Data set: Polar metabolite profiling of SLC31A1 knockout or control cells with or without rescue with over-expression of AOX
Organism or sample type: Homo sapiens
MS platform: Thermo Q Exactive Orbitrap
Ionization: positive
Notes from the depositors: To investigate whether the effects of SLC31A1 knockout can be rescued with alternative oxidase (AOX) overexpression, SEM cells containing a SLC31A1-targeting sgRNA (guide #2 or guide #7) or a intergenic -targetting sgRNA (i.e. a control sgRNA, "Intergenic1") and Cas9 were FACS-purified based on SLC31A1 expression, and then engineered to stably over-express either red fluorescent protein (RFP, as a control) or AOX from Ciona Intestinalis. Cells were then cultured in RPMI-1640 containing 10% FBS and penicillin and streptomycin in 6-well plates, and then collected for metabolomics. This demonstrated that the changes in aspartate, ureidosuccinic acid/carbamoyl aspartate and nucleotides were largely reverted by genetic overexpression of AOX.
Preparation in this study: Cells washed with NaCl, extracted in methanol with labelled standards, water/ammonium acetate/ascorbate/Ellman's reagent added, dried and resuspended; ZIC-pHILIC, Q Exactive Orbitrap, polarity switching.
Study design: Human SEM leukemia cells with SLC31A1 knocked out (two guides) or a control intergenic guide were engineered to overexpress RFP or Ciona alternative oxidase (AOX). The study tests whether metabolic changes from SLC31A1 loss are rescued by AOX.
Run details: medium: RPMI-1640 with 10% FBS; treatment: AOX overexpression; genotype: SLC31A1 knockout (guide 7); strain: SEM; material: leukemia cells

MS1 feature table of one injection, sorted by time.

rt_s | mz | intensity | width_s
269 | 438.377 | 2.4e4 | 10
270 | 205.071 | 3.8e4 | 28
270 | 187.079 | 3.0e4 | 46
270 | 193.159 | 2.6e4 | 55
272 | 185.083 | 4.0e4 | 25
275 | 815.629 | 2.9e4 | 16
275 | 360.111 | 2.8e4 | 16
276 | 264.078 | 5.2e4 | 44
278 | 176.071 | 3.4e4 | 37
278 | 229.154 | 3.2e4 | 34
278 | 217.107 | 2.9e4 | 50
278 | 290.269 | 2.6e4 | 25
279 | 262.092 | 1.8e5 | 25
279 | 149.064 | 1.5e5 | 81
281 | 209.201 | 7.9e4 | 24
281 | 131.049 | 4.5e4 | 21
281 | 103.054 | 3.9e4 | 22
281 | 121.069 | 3.2e4 | 28
281 | 349.067 | 3.0e4 | 15
281 | 356.108 | 2.5e4 | 7
281 | 207.106 | 2.4e4 | 7
282 | 187.108 | 1.1e5 | 33
282 | 207.113 | 6.4e4 | 12
282 | 398.975 | 2.8e4 | 22
282 | 94.065 | 2.7e4 | 13
284 | 217.140 | 1.0e5 | 27
284 | 152.107 | 6.9e4 | 19
284 | 140.079 | 6.1e4 | 19
284 | 178.118 | 3.6e4 | 24
284 | 380.035 | 3.5e4 | 19
284 | 309.126 | 3.0e4 | 16
285 | 111.081 | 9.6e4 | 24
285 | 118.065 | 8.0e4 | 31
285 | 413.787 | 7.7e4 | 22
285 | 273.119 | 7.4e4 | 28
285 | 158.090 | 5.2e4 | 22
285 | 257.165 | 3.9e4 | 24
285 | 144.175 | 3.6e4 | 21
285 | 154.097 | 3.1e4 | 22
285 | 403.303 | 2.9e4 | 31
285 | 174.107 | 2.7e4 | 12
285 | 128.107 | 2.6e4 | 24
287 | 199.116 | 4.3e4 | 33
287 | 116.143 | 3.9e4 | 22
287 | 278.113 | 2.9e4 | 22
287 | 90.055 | 2.7e4 | 12
287 | 193.133 | 2.7e4 | 44
287 | 176.175 | 2.6e4 | 10
288 | 128.101 | 2.8e5 | 24
288 | 168.090 | 2.6e4 | 15
289 | 544.033 | 3.8e5 | 84
289 | 173.038 | 5.0e4 | 9
289 | 546.030 | 4.0e4 | 65
289 | 940.999 | 3.3e4 | 13
289 | 190.086 | 3.0e4 | 22
289 | 303.118 | 2.9e4 | 15
289 | 171.145 | 2.5e4 | 15
291 | 142.050 | 1.6e5 | 25
291 | 413.967 | 1.3e5 | 78
291 | 414.221 | 5.6e4 | 24
291 | 169.085 | 3.8e4 | 24
292 | 150.065 | 2.8e4 | 33
292 | 123.080 | 2.7e4 | 12
292 | 161.165 | 2.4e4 | 19
294 | 90.108 | 2.3e5 | 62
294 | 413.781 | 1.1e5 | 30
294 | 545.037 | 9.2e4 | 80
294 | 103.500 | 7.9e4 | 84
294 | 396.978 | 7.9e4 | 43
294 | 90.218 | 7.9e4 | 64
294 | 240.087 | 4.7e4 | 100
294 | 90.219 | 4.4e4 | 56
294 | 449.968 | 3.5e4 | 19
294 | 251.047 | 3.3e4 | 35
294 | 222.032 | 3.0e4 | 19
294 | 202.493 | 2.8e4 | 38
294 | 572.083 | 2.7e4 | 19
295 | 90.330 | 2.7e4 | 10
297 | 174.095 | 2.1e5 | 33
297 | 414.042 | 1.1e5 | 80
297 | 140.016 | 2.6e4 | 16
298 | 417.996 | 8.0e4 | 61
298 | 288.071 | 2.9e4 | 28
298 | 304.299 | 2.8e4 | 9
300 | 414.034 | 2.7e5 | 93
300 | 350.985 | 5.1e4 | 58
300 | 167.107 | 3.9e4 | 40
301 | 337.030 | 1.9e5 | 92
301 | 257.091 | 4.3e4 | 18
303 | 414.235 | 7.0e4 | 27
303 | 119.060 | 3.6e4 | 12
303 | 174.089 | 2.7e4 | 13
304 | 221.121 | 2.4e5 | 83
304 | 414.978 | 6.3e4 | 64
304 | 308.097 | 3.1e4 | 27
304 | 940.998 | 3.0e4 | 9
304 | 90.330 | 2.7e4 | 6
306 | 403.004 | 8.0e4 | 19
306 | 398.975 | 5.6e4 | 19
306 | 256.082 | 3.3e4 | 19
